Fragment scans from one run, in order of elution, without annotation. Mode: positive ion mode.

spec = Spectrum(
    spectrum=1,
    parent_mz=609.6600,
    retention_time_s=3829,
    x=[355.2378,591.8667,590.9297,592.8533,577.3297,563.9169,356.3170,553.6991,371.3430,221.2286,353.6846,281.1911,574.8581,564.8301],
    intensity=[100,83,43,34,8,7,7,7,6,4,4,3,3,3]
)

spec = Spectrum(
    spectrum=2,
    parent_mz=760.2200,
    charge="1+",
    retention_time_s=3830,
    x=[184.0728,299.0608,149.0444,281.0505,359.0275,361.0246,301.0576,221.0837,417.0335,300.0610,225.0421,239.0942,167.0549,360.0281,415.0355,357.0663,355.0682,283.0474,341.0163,282.0510,343.0152,344.9743],
    intensity=[100,66,63,37,37,31,29,27,24,23,22,21,21,19,19,18,18,17,14,13,12,12]
)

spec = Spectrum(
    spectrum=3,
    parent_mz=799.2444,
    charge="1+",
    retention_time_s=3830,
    x=[184.1001,782.0087,658.9481,659.9185,782.9376,763.9836,650.1910,476.7588,543.8679,740.7184,547.7863,764.9795,559.7084,738.1469,560.8556,700.7587,480.6794,562.8403,676.5476,431.7571,191.1167,767.8782],
    intensity=[100,99,65,44,43,24,12,11,10,10,9,9,8,7,7,6,6,6,5,5,5,4]
)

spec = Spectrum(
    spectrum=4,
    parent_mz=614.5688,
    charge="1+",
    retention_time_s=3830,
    x=[497.5468,496.5438,558.4131,118.1223,357.3531],
    intensity=[100,20,9,8,3]
)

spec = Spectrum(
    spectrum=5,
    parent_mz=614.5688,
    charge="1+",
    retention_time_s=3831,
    x=[497.7487,579.7402,496.7579,596.9914,595.8129,341.4178,558.6431,551.7867,597.7607,498.6073],
    intensity=[100,27,26,15,13,12,12,10,8,4]
)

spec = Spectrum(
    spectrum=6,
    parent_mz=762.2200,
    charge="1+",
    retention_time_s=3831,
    x=[184.0728,149.0444,301.0583,299.0607,361.0251,283.0473,151.0411,300.0614,167.0550,185.0763,225.0421,221.0836,281.0504,346.9733,360.0282,359.0281,343.0146,227.0386,302.0582,239.0944,362.0256,150.0433],
    intensity=[100,34,24,23,18,14,13,13,13,12,12,12,11,10,9,9,8,8,7,7,7,7]
)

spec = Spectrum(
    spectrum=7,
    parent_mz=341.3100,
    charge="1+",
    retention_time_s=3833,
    x=[95.1253,109.1448,123.1233,137.1661,325.1437,323.3615,326.0795,179.2305,299.2876,71.0879,121.0577,113.1073,139.0829,127.1548,268.3042,153.1932,201.2311,324.3839,122.0111,124.0922,181.1465,145.1360],
    intensity=[100,69,65,45,29,25,18,12,10,9,8,7,7,7,5,5,4,4,4,4,4,4]
)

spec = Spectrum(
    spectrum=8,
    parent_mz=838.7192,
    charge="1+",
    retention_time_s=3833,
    x=[655.6188,779.6111,146.9815,654.6136,184.0729,207.9976,778.6048],
    intensity=[100,44,18,15,8,7,4]
)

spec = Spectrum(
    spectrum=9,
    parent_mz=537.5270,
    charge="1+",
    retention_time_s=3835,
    x=[519.9991,281.3302,518.7785,504.3117,508.7837,509.7889,155.1966,282.2740,141.1521,501.7751,520.8796,99.1179,127.1518,495.8000,298.3387],
    intensity=[100,42,37,18,16,15,8,8,8,5,5,5,5,4,3]
)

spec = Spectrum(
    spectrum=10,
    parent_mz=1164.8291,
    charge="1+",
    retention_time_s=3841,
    x=[562.6751,1053.5250,590.7200,678.9263,640.7419,668.7759,1103.1331,578.9500,542.5778,898.9259,663.8441,802.2156,714.7469,1146.2528,1009.6362,821.3871,534.6752,501.0363,418.4798,823.9293,1034.3654,659.9736],
    intensity=[100,39,34,30,28,27,26,25,25,25,25,24,24,24,22,19,19,18,17,16,15,14]
)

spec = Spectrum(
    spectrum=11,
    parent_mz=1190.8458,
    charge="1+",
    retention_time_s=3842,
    x=[1173.1405,1029.2845,1079.2816,1028.2688,755.0048,605.8912,1037.5059,630.8214,1090.0835,1169.6860,1030.5566,956.8844,686.8857,926.7391,593.2012,596.6938,869.4218,704.9535,1130.8322,852.8271,1027.0895,849.1564],
    intensity=[100,72,70,45,38,31,29,28,28,24,24,23,23,22,22,18,18,17,16,16,15,14]
)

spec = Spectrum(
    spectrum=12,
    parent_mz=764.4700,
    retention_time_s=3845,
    x=[747.3481,640.8645,507.3472,746.0568,184.1719,283.2893,322.2252,579.8550,285.2189,389.8144,506.4240,509.3496,323.1370,666.9075,508.4114,729.9950,433.3667,431.3647,701.9474,284.1700,505.3694,706.9501],
    intensity=[100,31,31,30,20,20,18,15,15,15,15,15,13,13,11,11,11,9,9,9,9,9]
)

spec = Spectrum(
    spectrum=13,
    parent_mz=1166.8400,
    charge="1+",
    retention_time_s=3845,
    x=[981.3583,584.9329,618.7214,1113.7637,1137.1145,357.6722,991.2747,392.7619,1123.3972,1149.1746,1089.2112,592.1621,579.5106,475.6599,692.7728,1020.9490,1053.5260,605.9573,610.6166,983.1143,522.5991,556.7045],
    intensity=[100,79,77,74,72,72,65,60,60,60,57,55,51,51,43,41,40,39,37,36,34,34]
)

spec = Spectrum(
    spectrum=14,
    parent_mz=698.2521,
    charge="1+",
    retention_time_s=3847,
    x=[221.0837,225.0424,239.0942,149.0445,299.0609,295.1023,281.0504,167.0550,369.1208,355.0690,313.1130,311.2936,227.0215,209.0110,312.2972,359.0279,207.0310],
    intensity=[100,95,72,64,57,45,30,24,22,12,9,7,5,4,4,4,3]
)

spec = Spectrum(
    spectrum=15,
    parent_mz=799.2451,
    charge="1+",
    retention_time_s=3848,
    x=[184.0728,185.0767,264.2682,265.2706,266.2748,125.0002],
    intensity=[100,11,6,5,4,3]
)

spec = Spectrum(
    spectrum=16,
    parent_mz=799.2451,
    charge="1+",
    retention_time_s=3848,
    x=[739.7886,184.0977,781.9734,780.9576,740.7900,615.8051,616.8906,658.9376,742.0070,185.1918,763.4922,618.9091,657.8215,617.9842,547.5546,767.9263,629.8807,755.8635,619.8458,738.2678,726.3004,743.8607],
    intensity=[100,78,56,34,33,29,19,13,11,11,10,10,8,8,8,7,6,6,6,6,5,5]
)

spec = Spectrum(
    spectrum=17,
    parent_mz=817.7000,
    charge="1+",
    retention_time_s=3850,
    x=[184.1694,800.0416,185.1487,632.8516,186.1456],
    intensity=[100,32,28,13,8]
)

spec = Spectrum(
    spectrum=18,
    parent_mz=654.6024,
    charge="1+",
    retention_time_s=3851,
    x=[283.2626,311.2938,654.6022,636.6274,370.3307,398.3620,300.2890,282.2786,264.2680,318.2996,618.6163,354.3720,265.2519],
    intensity=[100,98,94,58,56,54,34,34,23,15,12,9,8]
)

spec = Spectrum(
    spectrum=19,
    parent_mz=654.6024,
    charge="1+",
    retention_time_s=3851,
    x=[636.8430,618.8461],
    intensity=[100,7]
)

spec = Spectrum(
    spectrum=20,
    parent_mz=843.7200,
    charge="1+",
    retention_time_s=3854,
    x=[184.1812,826.0057,658.8427,185.1417,186.1273],
    intensity=[100,39,32,23,7]
)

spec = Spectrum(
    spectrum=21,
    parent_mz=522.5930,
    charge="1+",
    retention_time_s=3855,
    x=[268.2995,504.5520,294.3152],
    intensity=[100,92,91]
)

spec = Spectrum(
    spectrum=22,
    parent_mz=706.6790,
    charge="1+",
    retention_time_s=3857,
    x=[184.0728,185.0763,624.6688,623.6603,651.4891,106.9085,196.9735,465.5292,615.9708,192.1473],
    intensity=[100,14,5,4,4,3,3,3,3,3]
)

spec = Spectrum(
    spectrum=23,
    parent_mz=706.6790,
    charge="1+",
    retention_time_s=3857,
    x=[689.9517,649.8456,688.9344,184.1446,631.9077,651.8024,690.9465,580.6487,661.9332,647.8251,619.8611,671.9131,497.5133,650.8257,566.8485,648.9108,578.9536,660.9695,633.7473,609.8234,579.5877,672.9010],
    intensity=[100,91,70,67,61,44,30,27,20,16,15,15,15,13,13,13,11,10,10,9,9,8]
)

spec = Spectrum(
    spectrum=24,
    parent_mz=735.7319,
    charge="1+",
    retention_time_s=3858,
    x=[648.8065,184.1906,630.9427,717.9974,717.0092,718.9900,677.9247,594.9197,185.1462,700.9536,703.8949,649.8582,498.7685,679.7988,549.8525,699.9736,689.9769,677.0243,690.9436,548.8926,550.8145,675.3264],
    intensity=[100,62,51,39,20,14,13,9,8,8,6,6,4,4,4,4,4,3,3,3,3,3]
)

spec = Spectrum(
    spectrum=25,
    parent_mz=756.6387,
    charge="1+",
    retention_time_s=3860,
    x=[625.8955,738.9344,364.4359,392.4635,624.9089,390.4483,738.0743,697.7899,671.9146,365.4263,615.8452,184.1725,669.8513,696.8586,700.8948,699.8174,698.9469,573.8179,551.6732,740.0500,721.9706,643.8936],
    intensity=[100,95,58,57,50,40,39,21,20,18,17,15,15,13,12,9,7,7,7,6,6,5]
)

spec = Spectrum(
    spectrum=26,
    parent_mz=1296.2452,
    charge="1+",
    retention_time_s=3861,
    x=[694.6326,1279.5345,1265.4828,685.8433,884.0404,1237.4845,737.0323,1221.3668,710.6416,974.9515,764.9435,722.8096,596.0630,693.0100,991.2161,801.3578,934.5842,998.3756,743.8336,578.7463,863.8821,1157.4989],
    intensity=[100,99,88,87,83,74,73,68,55,51,44,44,42,41,40,38,37,35,31,29,29,27]
)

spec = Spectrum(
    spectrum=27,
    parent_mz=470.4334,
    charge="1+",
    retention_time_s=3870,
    x=[470.7033,470.0142],
    intensity=[100,13]
)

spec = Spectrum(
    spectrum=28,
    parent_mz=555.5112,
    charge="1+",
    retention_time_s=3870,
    x=[173.1828,537.7150,536.8082,219.2478,145.1517,538.7740,243.2327,499.6035,203.1832,261.3270,158.1866],
    intensity=[100,65,34,30,25,24,19,14,11,10,9]
)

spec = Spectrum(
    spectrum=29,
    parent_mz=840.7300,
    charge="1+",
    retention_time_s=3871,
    x=[678.9166,781.8763,780.9136,655.8662,823.9398,184.2129,822.9985,700.0002,793.9056,782.9452,763.9102,797.9421,657.8839],
    intensity=[100,48,15,13,7,7,6,6,5,4,4,3,3]
)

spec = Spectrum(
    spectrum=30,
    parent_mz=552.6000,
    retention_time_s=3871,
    x=[552.6047,296.3304,300.3253,534.6073,524.5760,534.5415,216.2313,282.3162,301.3289,295.3174,298.3099,270.2786,272.2940,522.5609,294.3138,244.2627,268.2992,533.5898,324.3621],
    intensity=[100,16,10,4,2,2,1,1,1,1,1,1,1,1,1,1,1,1,1]
)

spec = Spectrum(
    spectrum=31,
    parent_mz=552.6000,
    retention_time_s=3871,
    x=[534.7947,535.7629,524.8824,533.8388,491.7151,517.7617,496.5128],
    intensity=[100,16,13,9,5,5,4]
)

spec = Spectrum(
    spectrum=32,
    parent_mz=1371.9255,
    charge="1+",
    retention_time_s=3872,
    x=[796.7743,1354.3038,850.5912,823.6581,824.8838,1312.4800,837.7970,822.6903,521.6190,732.7314,1277.6730,833.7155,1248.0365,1322.5886,1313.5925,1328.4030,723.8146,785.8152,929.8519,1309.2386,1110.0204,619.7999],
    intensity=[100,89,82,73,59,58,57,55,51,47,46,43,42,41,39,39,38,37,35,35,34,34]
)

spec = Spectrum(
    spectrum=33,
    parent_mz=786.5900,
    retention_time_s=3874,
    x=[184.0941,645.8053,768.9186,767.9191,392.3929,393.4113,390.3848,640.8406,601.7681,727.8862,394.3807,726.8317],
    intensity=[100,26,23,17,8,7,6,5,4,4,4,3]
)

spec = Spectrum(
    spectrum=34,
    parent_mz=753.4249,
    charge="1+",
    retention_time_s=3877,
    x=[736.6326,340.1791,735.9645,697.8672,380.1503,735.2784,622.9714,734.6783,362.4062,378.0007],
    intensity=[100,56,40,25,24,8,7,7,4,4]
)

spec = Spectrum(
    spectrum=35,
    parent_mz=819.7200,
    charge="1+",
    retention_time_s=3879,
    x=[184.1477,185.1167,801.9760,186.1557,801.0106,760.0026],
    intensity=[100,30,18,12,5,5]
)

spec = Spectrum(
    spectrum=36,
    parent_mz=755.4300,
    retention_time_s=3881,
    x=[738.3590,342.1560,340.1449,737.0261,392.3863,695.8689,696.6912],
    intensity=[100,21,18,10,9,5,3]
)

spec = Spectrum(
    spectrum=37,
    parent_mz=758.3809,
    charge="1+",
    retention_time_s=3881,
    x=[364.3810,184.1191,740.8895,739.8885,392.3936,640.8133,503.2102,281.1426,698.6680,429.1697,699.8236,697.9034,701.8644,617.8400,390.4735,700.8793,393.4105,184.8304,702.7115,721.9956,341.1574,365.3784],
    intensity=[100,88,60,51,37,36,36,24,14,13,10,8,7,6,6,5,5,5,5,5,4,4]
)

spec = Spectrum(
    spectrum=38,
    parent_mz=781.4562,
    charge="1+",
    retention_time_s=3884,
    x=[656.6283,146.9812,657.6322,634.6462,95.0851,164.0079,147.9840,120.9652,579.5762,669.4818,128.8528,109.1021,184.0743,226.2457,316.8113],
    intensity=[100,94,61,14,6,4,4,3,3,3,3,3,3,3,3]
)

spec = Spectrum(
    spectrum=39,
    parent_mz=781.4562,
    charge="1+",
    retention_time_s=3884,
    x=[656.8574,657.8228,721.6058,763.9265,737.8690,722.7816,390.3878,762.8630,391.3712,725.7728,738.8132,683.8574,658.5740,655.9019],
    intensity=[100,66,15,12,10,8,8,6,5,5,5,4,3,3]
)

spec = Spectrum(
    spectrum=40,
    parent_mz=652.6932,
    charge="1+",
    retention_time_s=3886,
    x=[634.9252,633.9893,635.9045,616.9044],
    intensity=[100,11,10,6]
)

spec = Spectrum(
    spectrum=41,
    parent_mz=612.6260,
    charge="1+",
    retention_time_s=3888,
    x=[594.8235,357.2251,355.2597,356.2880,595.6381,593.8522,579.0440,566.8377,577.8961,524.6263,283.2748,538.8061,496.6823,358.2537,510.7278,505.6803,556.5839,559.8417,552.8328,468.6975,547.7762,554.6695],
    intensity=[100,56,34,31,29,20,12,8,8,7,6,6,5,5,5,5,5,5,4,4,4,4]
)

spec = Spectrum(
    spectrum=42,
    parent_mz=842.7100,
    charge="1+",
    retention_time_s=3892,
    x=[184.1215,657.7736,824.9655,782.8798,783.8544,185.0193,824.0950,781.7542],
    intensity=[100,84,32,30,19,17,4,3]
)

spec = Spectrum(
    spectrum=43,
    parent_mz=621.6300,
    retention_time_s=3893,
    x=[604.8720,603.8326,593.8329,602.8790,324.3920,565.6355,337.4170,592.8209],
    intensity=[100,37,18,11,4,4,4,4]
)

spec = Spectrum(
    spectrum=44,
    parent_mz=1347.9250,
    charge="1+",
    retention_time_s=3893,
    x=[1330.5859,1329.6344,1288.4948,1290.1615,1286.7626,722.9133,1331.9281,1235.2795,1010.9991,1270.0542,460.4661,1273.3540,1034.2338,1151.4283,1149.4149,539.6202,603.7253,808.0714,577.6279,1010.3981,1263.1649,976.3235],
    intensity=[100,97,80,57,56,34,33,30,30,30,27,24,24,24,23,23,23,23,23,23,23,22]
)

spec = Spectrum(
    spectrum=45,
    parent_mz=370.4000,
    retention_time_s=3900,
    x=[353.2836,329.1285,195.1241,295.2527,281.7738,310.8822,215.2602,203.1931,313.2479,354.1833,329.7514,269.0790,274.8520,193.8063,260.2159,140.1004,117.9292],
    intensity=[100,65,25,14,13,8,7,6,6,6,5,5,4,4,4,3,3]
)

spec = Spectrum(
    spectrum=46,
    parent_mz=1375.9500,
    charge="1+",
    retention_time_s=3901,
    x=[1358.5414,1120.0160,1356.4917,1340.6410,990.1116,767.0222,1057.0515,881.6952,1216.1400,1315.4102,856.0448,828.7144,800.7671,794.2986,816.8049,772.8342,1341.4263,827.8860,1006.9827,583.5212,866.9711,1150.4698],
    intensity=[100,99,61,54,53,53,52,51,51,51,49,48,46,45,40,39,35,34,34,34,32,30]
)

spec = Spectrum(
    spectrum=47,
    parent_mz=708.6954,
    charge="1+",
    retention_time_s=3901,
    x=[597.4415,653.5033,541.3784,485.3170,513.3475,471.3007,499.3321,527.3631,457.2850,443.2700,555.3926,429.2532],
    intensity=[100,56,15,9,8,7,7,6,5,5,3,3]
)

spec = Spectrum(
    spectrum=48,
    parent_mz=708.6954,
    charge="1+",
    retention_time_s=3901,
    x=[653.7013,597.6626,654.4441,691.9089],
    intensity=[100,8,7,6]
)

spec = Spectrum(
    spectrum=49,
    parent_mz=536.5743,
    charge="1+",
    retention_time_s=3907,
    x=[519.3636,518.7314,503.2542,281.1151,517.7382],
    intensity=[100,47,32,21,12]
)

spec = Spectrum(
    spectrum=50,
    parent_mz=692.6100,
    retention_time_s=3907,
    x=[184.0727,323.3307,578.5132,674.6708,337.3102,634.5751],
    intensity=[100,50,19,14,12,11]
)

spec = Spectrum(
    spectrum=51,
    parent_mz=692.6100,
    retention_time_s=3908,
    x=[675.8768,657.8549,675.1263,673.9869,634.8317,635.7902,633.9394],
    intensity=[100,38,29,8,6,4,4]
)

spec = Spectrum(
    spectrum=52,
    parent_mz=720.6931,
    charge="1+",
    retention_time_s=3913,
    x=[702.9269,703.8595,184.0911,701.9803,662.8214,685.8689,579.7047,451.3604,644.9005,684.9448,633.7874,660.8859,577.7045,450.3158,606.9016,663.8041,576.8639,664.8481,593.6508,423.5108,594.7546,657.9232],
    intensity=[100,37,36,27,24,18,17,15,14,12,10,10,9,8,7,6,6,5,5,5,4,4]
)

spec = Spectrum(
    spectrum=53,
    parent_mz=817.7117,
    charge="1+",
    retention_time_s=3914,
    x=[184.1044,633.7726,800.9614,185.0885],
    intensity=[100,18,16,14]
)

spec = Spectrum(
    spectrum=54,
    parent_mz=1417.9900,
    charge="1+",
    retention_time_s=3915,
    x=[278.9397,296.9503,547.4714,575.5007,871.4455,843.4092,853.4358,825.3993,198.9741,1297.9825,689.4065,717.4354,1269.2791,1113.9214,763.4148,106.9117,179.0916,912.5029,453.2285,136.0414,975.8589,808.1437],
    intensity=[100,64,61,57,42,39,27,23,22,13,12,11,9,8,7,7,6,6,6,6,6,6]
)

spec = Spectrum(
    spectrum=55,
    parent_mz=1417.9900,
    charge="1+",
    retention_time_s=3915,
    x=[871.7795,843.5969,825.7186,853.6937,547.7344,575.7509,1164.1135,717.6718,844.5280,872.9657,897.6134,869.6859,845.5574,879.6416],
    intensity=[100,89,52,50,10,9,7,6,5,5,4,4,3,3]
)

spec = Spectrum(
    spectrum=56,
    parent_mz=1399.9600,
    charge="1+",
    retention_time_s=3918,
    x=[823.7791,851.7349,852.6802,822.7007,853.8098,824.7981,850.9432,549.7487,577.6992,578.9174,1382.3480,576.8621,849.7686,548.6996,547.6757,825.7247,821.7292,550.7908,574.8093,884.1919,760.8130,798.6841],
    intensity=[100,98,96,76,61,57,50,43,41,28,25,25,24,21,17,16,14,12,12,8,8,8]
)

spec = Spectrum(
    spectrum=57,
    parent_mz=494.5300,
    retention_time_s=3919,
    x=[476.6570],
    intensity=[100]
)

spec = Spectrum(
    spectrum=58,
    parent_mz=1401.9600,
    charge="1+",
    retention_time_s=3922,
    x=[1384.8795,840.8019,827.5686,1079.3029,1037.3079,1341.2682,950.3015,1055.7826,839.0867,721.0597,855.8442,1114.4937,1270.5031,1264.7136,853.7665,1342.5698,825.8517,691.7030,825.1162,622.4943,560.7474,976.8240],
    intensity=[100,62,47,43,41,40,38,38,34,31,29,27,27,24,24,24,24,23,22,22,22,21]
)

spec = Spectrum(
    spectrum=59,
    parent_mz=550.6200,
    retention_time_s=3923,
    x=[532.7784,531.7896,533.7397,301.3747],
    intensity=[100,14,11,10]
)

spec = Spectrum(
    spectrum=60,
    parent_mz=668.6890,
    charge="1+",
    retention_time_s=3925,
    x=[650.9231,440.6578,482.6928,468.6634,454.6755,436.6689,622.9039,608.8909,496.7083,634.9487,408.6804,632.9156,510.7450,651.8464,524.8566,594.8570],
    intensity=[100,22,19,14,10,9,9,7,5,5,4,4,4,4,3,3]
)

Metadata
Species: Homo sapiens
Instrument: LTQ Orbitrap Velos
Preparation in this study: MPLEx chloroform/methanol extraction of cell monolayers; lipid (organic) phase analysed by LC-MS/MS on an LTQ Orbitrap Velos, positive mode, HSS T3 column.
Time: 12 h
Material: primary human airway epithelial cells
Method: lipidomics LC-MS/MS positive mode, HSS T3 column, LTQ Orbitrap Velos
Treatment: icMERS-CoV infection
Dataset: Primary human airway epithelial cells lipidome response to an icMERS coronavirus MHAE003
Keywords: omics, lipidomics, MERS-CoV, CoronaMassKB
